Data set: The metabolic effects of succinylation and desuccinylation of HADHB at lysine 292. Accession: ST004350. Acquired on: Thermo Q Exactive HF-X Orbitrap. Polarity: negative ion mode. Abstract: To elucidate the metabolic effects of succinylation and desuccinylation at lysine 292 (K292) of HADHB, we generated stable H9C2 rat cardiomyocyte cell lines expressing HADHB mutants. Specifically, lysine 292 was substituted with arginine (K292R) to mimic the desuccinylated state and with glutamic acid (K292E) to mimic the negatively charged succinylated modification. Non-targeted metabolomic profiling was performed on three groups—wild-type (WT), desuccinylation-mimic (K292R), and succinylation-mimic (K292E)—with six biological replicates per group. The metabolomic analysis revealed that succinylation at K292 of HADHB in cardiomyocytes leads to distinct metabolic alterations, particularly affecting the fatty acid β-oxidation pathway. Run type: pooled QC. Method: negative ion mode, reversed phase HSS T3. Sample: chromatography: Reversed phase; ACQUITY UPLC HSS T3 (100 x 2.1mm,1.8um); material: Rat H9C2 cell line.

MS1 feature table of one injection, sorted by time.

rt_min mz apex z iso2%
4.85 171.0269 1.4e6 - -
4.85 259.1125 1.1e6 - -
4.85 522.2791 1.0e6 - -
4.85 193.0895 1.0e6 - -
4.85 297.2423 8.6e5 - -
4.85 259.1549 8.2e5 - -
4.85 301.0599 7.4e5 - -
4.85 144.9906 6.4e5 - -
4.85 163.0392 6.0e5 - -
4.85 150.9880 6.0e5 - -
4.85 260.1047 5.9e5 - -
4.85 235.0991 4.6e5 - -
4.86 156.9899 2.1e6 - -
4.86 186.1656 1.8e6 - -
4.86 207.1413 9.8e5 - -
4.86 75.0078 6.7e5 - -
4.86 91.0275 6.4e5 - -
4.86 95.0240 6.3e5 - -
4.86 300.1070 5.7e5 - -
4.86 299.1855 5.7e5 - -
4.86 187.0606 5.7e5 - -
4.86 100.0030 5.0e5 - -
4.87 124.1321 5.1e6 - -
4.87 253.1438 2.3e6 - -
4.87 154.0912 1.2e6 - -
4.87 184.1044 1.1e6 - -
4.87 299.0949 1.0e6 - -
4.87 302.1066 9.9e5 - -
4.87 124.0393 7.1e5 - -
4.87 259.0094 6.7e5 - -
4.87 255.0689 5.9e5 - -
4.87 155.1066 5.8e5 - -
4.87 83.0491 5.1e5 - -
4.87 139.0391 4.9e5 - -
4.89 362.1058 5.6e5 - -
4.90 166.0134 2.2e6 - -
4.90 278.1429 2.1e6 - -
4.90 361.0419 1.5e6 - -
4.90 269.1756 5.9e5 - -
4.90 136.0987 5.3e5 - -
4.90 169.1222 4.7e5 - -
4.91 213.1123 2.4e6 - -
4.91 230.1219 1.1e6 - -
4.91 351.1113 8.1e5 - -
4.91 241.1077 6.4e5 - -
4.91 127.0137 5.8e5 - -
4.91 229.0499 5.7e5 - -
4.91 123.0077 5.4e5 - -
4.91 112.9893 4.8e5 - -
4.92 147.0445 4.1e6 - -
4.92 246.1697 3.2e6 - -
4.92 274.2014 1.3e6 - -
4.92 197.0797 1.3e6 - -
4.92 392.1197 1.0e6 - -
4.92 334.5754 7.2e5 - -
4.92 315.2280 6.5e5 - -
4.92 394.1317 6.0e5 - -
4.92 339.1440 5.3e5 - -
4.92 317.1537 5.0e5 - -
4.92 194.9876 5.0e5 - -
4.94 556.2300 4.0e6 1 48
4.94 502.1122 5.0e5 - -
4.94 305.0222 4.3e5 - -
4.95 283.1370 2.2e6 - -
4.95 159.0291 7.0e5 - -
4.95 125.0598 7.0e5 - -
4.95 355.1703 5.1e5 - -
4.96 370.1680 1.6e6 - -
4.96 178.0863 9.3e5 - -
4.96 97.0649 5.1e5 - -
4.97 167.0703 1.4e6 - -
4.97 330.1742 1.3e6 - -
4.99 217.0022 3.4e6 - -
4.99 282.9656 8.1e5 - -
4.99 544.1777 7.4e5 - -
4.99 241.1801 4.3e5 - -
5.00 616.2936 8.8e5 - -
5.00 231.1239 6.3e5 - -
5.01 120.0374 2.4e6 - -
5.01 158.0603 1.4e6 - -
5.01 359.1652 8.9e5 - -
5.01 89.0202 6.3e5 - -
5.01 478.1678 5.1e5 - -
5.01 149.0235 4.5e5 - -
5.01 200.1367 4.4e5 - -
5.02 125.0961 5.9e6 1 -
5.02 211.0968 1.5e6 - -
5.02 243.1237 8.9e5 - -
5.02 101.0193 4.4e5 - -
5.04 269.0879 1.5e6 - -
5.04 163.0917 1.1e6 - -
5.04 818.5945 7.9e5 1 -
5.04 167.1069 6.9e5 - -
5.04 146.9650 5.7e5 - -
5.04 226.9857 5.2e5 - -
5.04 242.0792 4.7e5 - -
5.04 606.0747 4.5e5 - -
5.04 427.0237 4.3e5 - -
5.05 232.9749 2.6e6 - -
5.05 586.2407 1.3e6 - -
